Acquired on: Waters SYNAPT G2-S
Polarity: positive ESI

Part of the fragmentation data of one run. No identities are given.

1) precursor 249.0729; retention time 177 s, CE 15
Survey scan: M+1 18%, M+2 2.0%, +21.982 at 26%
{"peak_list": [[111.009,24],[121.064,25],[132.905,12],[134.098,17],[140.007,20],[149.907,100],[150.916,20],[153.068,13],[160.075,11],[165.090,26],[167.917,14],[168.928,20],[180.085,12],[190.932,23]]}

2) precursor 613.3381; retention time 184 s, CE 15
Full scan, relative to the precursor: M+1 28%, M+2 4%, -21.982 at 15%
{"peak_list": [[120.084,16],[201.002,27],[225.162,22],[260.129,20],[274.142,23],[307.097,16],[310.083,31],[358.035,17],[361.020,17],[391.257,16],[458.729,18],[474.157,20],[483.710,20],[613.334,100]]}

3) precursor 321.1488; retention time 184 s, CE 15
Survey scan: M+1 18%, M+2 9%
{"peak_list": [[113.024,82],[121.981,82],[158.034,69],[166.007,67],[203.107,82],[220.078,73],[234.901,84],[241.053,93],[249.203,69],[252.100,93],[257.155,80],[275.093,71],[303.955,100],[321.151,87]]}

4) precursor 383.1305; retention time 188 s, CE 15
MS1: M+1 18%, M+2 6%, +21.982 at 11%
{"peak_list": [[162.038,55],[166.884,45],[185.089,88],[192.080,44],[207.068,100],[207.098,95],[209.109,65],[226.144,50],[229.979,52],[241.953,54],[264.774,55],[276.054,45],[293.088,70],[339.120,46]]}

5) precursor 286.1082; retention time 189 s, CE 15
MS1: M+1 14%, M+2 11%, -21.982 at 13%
{"peak_list": [[105.072,89],[116.067,96],[117.070,75],[132.904,81],[136.078,64],[149.055,75],[161.031,67],[175.082,70],[176.901,69],[205.089,100],[207.065,93],[209.874,90],[226.090,72],[286.107,99]]}

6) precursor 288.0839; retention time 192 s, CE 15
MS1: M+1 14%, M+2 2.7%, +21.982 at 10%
{"peak_list": [[104.050,51],[106.956,51],[118.065,51],[130.078,60],[131.085,89],[135.042,71],[143.084,70],[176.026,94],[179.228,63],[184.079,53],[191.072,67],[194.975,100],[229.093,95],[256.104,54]]}

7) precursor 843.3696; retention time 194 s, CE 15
{"peak_list": [[196.988,31],[197.103,33],[252.253,27],[285.052,29],[431.137,36],[443.238,31],[490.947,44],[560.178,100],[722.310,31],[802.864,72],[810.872,30],[838.811,48],[843.359,33],[843.374,79]]}

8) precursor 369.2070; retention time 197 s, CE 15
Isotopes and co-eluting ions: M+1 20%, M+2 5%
{"peak_list": [[100.077,58],[118.924,47],[121.105,47],[147.043,100],[168.979,87],[191.975,55],[197.049,87],[224.091,47],[231.901,46],[240.101,48],[248.863,45],[312.171,68],[326.221,48],[369.204,59]]}

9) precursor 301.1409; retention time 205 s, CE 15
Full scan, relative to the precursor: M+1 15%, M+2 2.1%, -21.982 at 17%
{"peak_list": [[130.069,62],[132.100,65],[133.983,63],[134.061,52],[162.055,60],[163.075,74],[172.041,58],[200.128,95],[221.107,62],[225.100,100],[240.090,77],[242.940,68],[256.109,60],[266.107,58]]}

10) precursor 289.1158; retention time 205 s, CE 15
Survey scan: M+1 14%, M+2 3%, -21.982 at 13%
{"peak_list": [[105.072,40],[116.062,50],[119.085,57],[133.064,63],[135.048,60],[173.098,34],[176.045,48],[191.975,36],[201.096,66],[203.071,35],[207.100,69],[230.155,52],[272.227,46],[289.115,100]]}

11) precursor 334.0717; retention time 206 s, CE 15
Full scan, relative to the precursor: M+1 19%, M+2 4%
{"peak_list": [[120.082,94],[124.009,61],[131.017,53],[144.104,56],[165.036,56],[169.050,57],[173.104,52],[174.060,49],[196.114,57],[206.156,65],[219.844,47],[242.743,63],[255.066,100],[257.047,66]]}

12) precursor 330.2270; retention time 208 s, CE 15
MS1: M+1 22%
{"peak_list": [[103.039,28],[124.008,26],[137.062,40],[144.104,35],[164.989,28],[167.063,31],[207.134,33],[211.872,26],[226.046,27],[232.829,25],[247.890,24],[248.976,32],[249.829,40],[330.228,100]]}

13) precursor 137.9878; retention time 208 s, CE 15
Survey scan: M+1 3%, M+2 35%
{"peak_list": [[107.048,52],[115.053,100],[120.956,45],[122.033,57],[135.025,41]]}

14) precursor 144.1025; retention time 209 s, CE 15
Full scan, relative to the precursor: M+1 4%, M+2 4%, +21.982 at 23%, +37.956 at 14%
{"peak_list": [[100.076,14],[102.047,8],[115.052,5],[115.056,10],[117.069,5],[128.062,7],[129.070,8],[130.077,23],[144.104,100]]}

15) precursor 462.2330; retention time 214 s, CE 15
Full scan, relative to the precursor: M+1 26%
{"peak_list": [[165.966,42],[188.072,52],[189.043,39],[223.977,74],[245.997,39],[280.186,42],[287.059,58],[287.091,100],[287.124,63],[292.999,41],[320.132,40],[338.084,51],[441.718,39],[462.240,62]]}

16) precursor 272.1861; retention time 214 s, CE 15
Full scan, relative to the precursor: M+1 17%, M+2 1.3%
{"peak_list": [[128.064,24],[135.116,20],[157.064,20],[159.079,36],[171.081,100],[178.096,20],[187.076,57],[196.086,21],[198.103,43],[213.128,79],[227.144,69],[229.123,91],[238.176,30],[239.143,29]]}

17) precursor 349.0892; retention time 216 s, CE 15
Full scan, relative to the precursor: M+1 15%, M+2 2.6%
{"peak_list": [[106.065,46],[118.964,46],[153.055,36],[156.145,35],[158.993,37],[186.053,36],[188.119,34],[194.994,64],[196.992,33],[199.022,100],[235.172,51],[237.029,34],[287.145,31],[334.074,34]]}

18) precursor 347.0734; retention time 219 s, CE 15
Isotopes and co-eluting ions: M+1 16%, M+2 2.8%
{"peak_list": [[103.054,82],[109.064,63],[120.056,77],[123.904,68],[140.820,76],[140.945,66],[146.861,91],[170.060,100],[184.184,70],[190.135,60],[196.077,63],[199.019,66],[269.007,84],[289.258,80]]}

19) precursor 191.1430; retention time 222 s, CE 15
{"peak_list": [[107.050,23],[108.049,45],[115.052,26],[118.076,25],[132.994,17],[135.042,100],[143.071,16],[147.064,40],[150.916,19],[158.034,41],[160.054,24],[164.966,33],[170.914,21],[174.092,23]]}

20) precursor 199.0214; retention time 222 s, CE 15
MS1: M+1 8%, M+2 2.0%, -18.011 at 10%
{"peak_list": [[115.058,37],[120.975,31],[128.062,29],[129.071,100],[129.904,27],[137.010,26],[144.100,71],[160.988,27],[168.082,51],[170.111,49],[174.094,44],[181.053,76]]}

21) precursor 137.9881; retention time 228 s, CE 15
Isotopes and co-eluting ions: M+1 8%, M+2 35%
{"peak_list": [[115.256,100]]}

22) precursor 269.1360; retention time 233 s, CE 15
{"peak_list": [[113.121,82],[130.074,58],[131.085,64],[141.069,58],[147.044,70],[147.050,62],[153.017,53],[155.086,100],[160.080,51],[178.078,63],[186.092,50],[223.155,56],[250.867,73],[251.180,63]]}

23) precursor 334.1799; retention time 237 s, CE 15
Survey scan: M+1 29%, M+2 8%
{"peak_list": [[109.100,14],[119.085,13],[123.028,8],[130.069,11],[132.081,11],[137.060,100],[143.016,8],[147.044,9],[156.084,8],[178.047,17],[219.026,8],[255.067,9],[257.090,9],[278.850,11]]}

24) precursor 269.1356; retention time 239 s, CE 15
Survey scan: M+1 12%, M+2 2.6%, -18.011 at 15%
{"peak_list": [[101.028,79],[133.103,71],[162.920,60],[165.059,98],[166.936,83],[171.123,59],[179.073,81],[198.073,64],[199.144,64],[202.980,81],[253.199,84],[258.863,90],[265.771,100],[269.139,72]]}

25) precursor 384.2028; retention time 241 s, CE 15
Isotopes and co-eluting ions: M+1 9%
{"peak_list": [[125.096,22],[134.112,24],[149.095,23],[149.099,72],[163.110,37],[204.020,28],[209.118,100],[214.010,20],[227.038,22],[286.789,22],[309.893,18],[347.096,22],[377.126,22],[384.198,27]]}

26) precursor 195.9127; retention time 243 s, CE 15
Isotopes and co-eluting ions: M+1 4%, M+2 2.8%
{"peak_list": [[108.998,37],[109.065,40],[117.936,23],[129.070,47],[142.074,56],[143.058,32],[151.125,55],[153.019,39],[153.061,48],[153.073,100],[153.078,29],[156.093,30],[156.977,54],[179.215,43]]}

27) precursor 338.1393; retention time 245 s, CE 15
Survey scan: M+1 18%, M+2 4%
{"peak_list": [[136.018,49],[143.893,100],[165.050,80],[173.058,54],[174.107,44],[176.110,42],[177.057,41],[193.017,46],[207.880,81],[258.958,44],[306.138,47],[310.149,51],[317.276,42],[338.138,69]]}

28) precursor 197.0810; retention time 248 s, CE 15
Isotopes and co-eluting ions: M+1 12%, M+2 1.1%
{"peak_list": [[107.052,33],[108.056,44],[111.044,74],[113.965,22],[123.081,23],[135.046,37],[136.053,100],[139.038,75],[139.043,49],[154.063,67],[157.974,22],[167.033,21],[182.058,66],[197.079,51]]}

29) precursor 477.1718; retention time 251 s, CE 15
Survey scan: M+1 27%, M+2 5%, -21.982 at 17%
{"peak_list": [[155.001,34],[163.114,33],[220.064,74],[248.057,33],[249.070,52],[264.075,36],[291.055,61],[301.032,32],[301.107,100],[303.083,89],[323.094,38],[343.127,44],[376.163,37],[435.096,33]]}

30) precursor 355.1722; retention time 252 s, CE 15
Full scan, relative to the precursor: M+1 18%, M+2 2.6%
{"peak_list": [[155.997,5],[174.088,4],[185.881,4],[248.238,5],[251.065,5],[270.920,4],[273.061,4],[301.795,4],[319.894,5],[337.165,5],[342.313,7],[344.336,5],[344.379,10],[355.171,100]]}

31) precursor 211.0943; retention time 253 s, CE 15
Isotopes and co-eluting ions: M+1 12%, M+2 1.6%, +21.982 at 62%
{"peak_list": [[102.046,51],[105.034,44],[110.099,90],[115.054,73],[127.054,59],[134.900,73],[145.103,100],[153.060,61],[154.062,59],[154.067,82],[157.031,54],[169.102,59],[194.099,71],[195.091,78]]}

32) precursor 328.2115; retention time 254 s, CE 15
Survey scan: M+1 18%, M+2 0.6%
{"peak_list": [[107.087,11],[116.987,13],[175.220,17],[192.872,22],[209.871,72],[209.876,100],[210.870,21],[210.879,20],[227.883,53],[232.002,11],[245.898,14],[255.035,11],[271.911,11],[273.958,12]]}

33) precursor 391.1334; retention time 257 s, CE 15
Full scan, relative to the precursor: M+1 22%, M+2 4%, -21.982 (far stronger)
{"peak_list": [[102.999,2],[150.029,3],[159.006,3],[191.796,2],[215.099,5],[215.104,8],[216.102,4],[216.108,2],[217.123,3],[307.155,3],[329.136,7],[331.110,3],[373.121,4],[391.133,100]]}

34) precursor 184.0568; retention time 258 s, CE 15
{"peak_list": [[107.085,21],[116.060,57],[116.975,100],[128.064,27],[131.085,19],[131.940,22],[141.072,41],[142.077,27],[152.062,31],[153.069,34],[155.083,89],[156.078,19],[158.093,18],[168.089,23]]}

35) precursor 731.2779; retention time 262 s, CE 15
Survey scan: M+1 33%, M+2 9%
{"peak_list": [[179.075,26],[185.026,26],[191.077,31],[239.086,39],[265.123,100],[281.105,47],[297.104,44],[385.111,63],[396.926,25],[403.130,28],[555.247,38],[696.323,33],[731.270,35],[731.281,34]]}

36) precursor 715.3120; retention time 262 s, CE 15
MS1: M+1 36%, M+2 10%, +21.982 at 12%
{"peak_list": [[235.101,21],[251.098,23],[265.119,16],[269.105,81],[287.113,17],[287.119,16],[339.111,29],[369.148,21],[427.130,21],[445.132,16],[445.144,20],[539.266,100],[540.262,27],[697.290,17]]}

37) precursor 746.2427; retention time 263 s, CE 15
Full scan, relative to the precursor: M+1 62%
{"peak_list": [[225.063,45],[229.052,46],[255.089,47],[265.126,64],[301.137,100],[315.128,91],[353.100,40],[493.077,53],[503.503,76],[531.249,42],[605.095,45],[624.199,50],[667.255,46],[712.267,42]]}

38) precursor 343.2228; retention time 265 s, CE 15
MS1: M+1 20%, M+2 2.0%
{"peak_list": [[112.117,7],[113.964,10],[144.102,25],[145.104,13],[149.092,5],[164.109,7],[171.962,7],[174.902,5],[192.020,6],[230.138,5],[244.035,10],[251.010,5],[259.063,8],[343.223,100]]}

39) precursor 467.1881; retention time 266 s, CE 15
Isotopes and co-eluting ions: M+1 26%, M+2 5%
{"peak_list": [[103.053,17],[119.010,11],[187.045,14],[223.130,100],[226.897,11],[269.997,10],[291.150,26],[291.156,40],[293.170,30],[293.176,33],[294.175,13],[314.062,11],[349.087,21],[467.185,15]]}

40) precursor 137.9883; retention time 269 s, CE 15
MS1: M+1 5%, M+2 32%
{"peak_list": [[115.054,100],[119.086,71]]}

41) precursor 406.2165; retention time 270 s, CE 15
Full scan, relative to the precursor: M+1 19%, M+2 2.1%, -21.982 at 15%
{"peak_list": [[136.119,19],[161.062,43],[197.004,18],[199.020,33],[214.092,26],[231.103,37],[264.906,22],[279.908,27],[300.062,19],[304.799,19],[365.434,21],[369.152,49],[389.207,19],[406.220,100]]}

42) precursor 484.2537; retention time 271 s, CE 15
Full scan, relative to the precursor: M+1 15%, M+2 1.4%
{"peak_list": [[139.006,57],[144.946,72],[191.075,100],[193.055,75],[228.064,44],[269.104,51],[270.924,49],[292.078,44],[308.223,77],[332.088,42],[385.111,46],[444.754,42],[445.147,42],[452.860,41]]}

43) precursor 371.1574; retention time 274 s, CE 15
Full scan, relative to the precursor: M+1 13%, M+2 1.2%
{"peak_list": [[122.105,25],[187.085,17],[191.075,14],[193.115,30],[193.120,100],[194.119,33],[194.124,85],[209.085,28],[221.024,14],[230.122,20],[278.959,16],[299.096,15],[371.153,74],[371.160,57]]}

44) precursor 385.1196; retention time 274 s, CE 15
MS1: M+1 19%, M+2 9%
{"peak_list": [[114.960,54],[118.039,67],[149.096,51],[150.042,57],[181.976,64],[202.044,61],[212.133,57],[224.809,95],[239.906,66],[256.148,67],[257.090,66],[257.097,100],[326.083,79],[327.116,53]]}

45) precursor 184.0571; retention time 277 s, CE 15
{"peak_list": [[119.059,58],[146.073,61],[153.070,100],[157.101,52],[166.089,48]]}

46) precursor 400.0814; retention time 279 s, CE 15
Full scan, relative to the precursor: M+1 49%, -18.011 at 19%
{"peak_list": [[123.047,63],[147.011,67],[149.096,60],[152.081,63],[162.117,65],[186.984,82],[191.127,62],[204.023,93],[225.058,63],[227.063,82],[227.081,67],[235.980,70],[255.073,100],[333.168,62]]}

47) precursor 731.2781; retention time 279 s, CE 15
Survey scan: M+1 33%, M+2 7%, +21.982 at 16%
{"peak_list": [[129.955,100],[137.866,58],[182.971,36],[253.048,44],[381.058,39],[467.220,34],[496.084,35],[515.111,48],[522.179,42],[553.108,37],[555.249,58],[571.942,49],[582.200,36],[595.780,39]]}

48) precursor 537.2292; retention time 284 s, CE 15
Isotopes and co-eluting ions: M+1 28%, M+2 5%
{"peak_list": [[343.187,31],[344.193,8],[361.198,100],[362.200,34],[363.204,6]]}

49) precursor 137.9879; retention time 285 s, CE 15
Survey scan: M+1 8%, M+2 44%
{"peak_list": [[116.059,100]]}

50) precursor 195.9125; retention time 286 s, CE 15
{"peak_list": [[109.064,41],[113.964,91],[114.973,16],[115.052,21],[117.060,32],[118.920,17],[120.954,16],[122.941,24],[132.905,17],[138.069,100],[157.102,25],[164.929,25],[167.084,20],[181.199,17]]}

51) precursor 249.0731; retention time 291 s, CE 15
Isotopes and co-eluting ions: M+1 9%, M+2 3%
{"peak_list": [[107.049,11],[121.065,16],[129.068,13],[132.904,79],[149.907,99],[150.915,13],[151.904,10],[151.916,17],[151.923,12],[165.922,10],[167.917,100],[190.930,10],[203.109,32],[208.947,11]]}

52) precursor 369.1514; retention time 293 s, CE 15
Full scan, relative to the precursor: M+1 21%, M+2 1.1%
{"peak_list": [[156.823,56],[211.115,37],[215.917,49],[215.990,44],[218.023,48],[220.018,100],[234.031,44],[235.296,40],[260.034,42],[286.084,56],[287.853,39],[311.837,39],[314.049,63],[369.147,56]]}

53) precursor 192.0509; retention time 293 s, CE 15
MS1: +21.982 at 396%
{"peak_list": [[117.069,62],[122.059,70],[124.969,40],[132.900,51],[133.069,70],[134.942,30],[135.043,92],[149.033,100],[151.057,72],[151.973,75],[153.019,32],[165.056,47]]}

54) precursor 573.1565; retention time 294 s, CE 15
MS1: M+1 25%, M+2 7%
{"peak_list": [[265.950,58],[307.977,46],[337.985,53],[354.985,35],[355.998,100],[357.002,37],[397.121,54],[397.129,37],[399.144,71],[416.014,29],[416.023,24],[417.025,38],[428.016,24],[573.157,36]]}

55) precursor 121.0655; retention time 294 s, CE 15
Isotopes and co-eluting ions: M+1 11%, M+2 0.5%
{"peak_list": [[107.050,100]]}

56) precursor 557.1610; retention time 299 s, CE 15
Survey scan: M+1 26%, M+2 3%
{"peak_list": [[120.083,22],[174.988,19],[289.983,27],[306.098,21],[323.017,17],[341.031,100],[341.040,39],[359.043,23],[364.116,18],[381.128,24],[383.084,25],[397.098,27],[429.050,18],[457.046,19]]}

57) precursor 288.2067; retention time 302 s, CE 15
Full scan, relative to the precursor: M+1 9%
{"peak_list": [[106.980,67],[141.070,95],[144.100,97],[145.066,52],[160.012,52],[176.988,83],[177.052,100],[180.061,89],[185.876,56],[188.976,52],[200.985,77],[212.871,83],[221.073,86],[228.880,52]]}

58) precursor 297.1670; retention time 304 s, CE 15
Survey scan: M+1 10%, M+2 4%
{"peak_list": [[107.901,70],[134.080,57],[137.058,54],[143.086,73],[153.937,55],[169.062,65],[172.100,61],[185.221,54],[191.007,55],[191.929,55],[210.894,76],[236.733,59],[239.918,100],[285.967,81]]}

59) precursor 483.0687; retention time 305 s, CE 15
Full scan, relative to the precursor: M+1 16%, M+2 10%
{"peak_list": [[122.006,6],[218.915,9],[230.940,6],[245.822,7],[263.080,11],[291.195,7],[349.010,6],[388.087,14],[403.112,100],[404.111,18],[404.119,9],[467.958,8],[481.063,8],[483.067,52]]}

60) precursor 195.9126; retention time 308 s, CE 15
{"peak_list": [[102.927,54],[107.052,62],[108.056,81],[112.113,57],[113.962,47],[118.919,100],[120.952,93],[121.022,71],[134.971,38],[136.121,45],[152.066,52],[154.086,55],[171.071,40],[184.062,40]]}
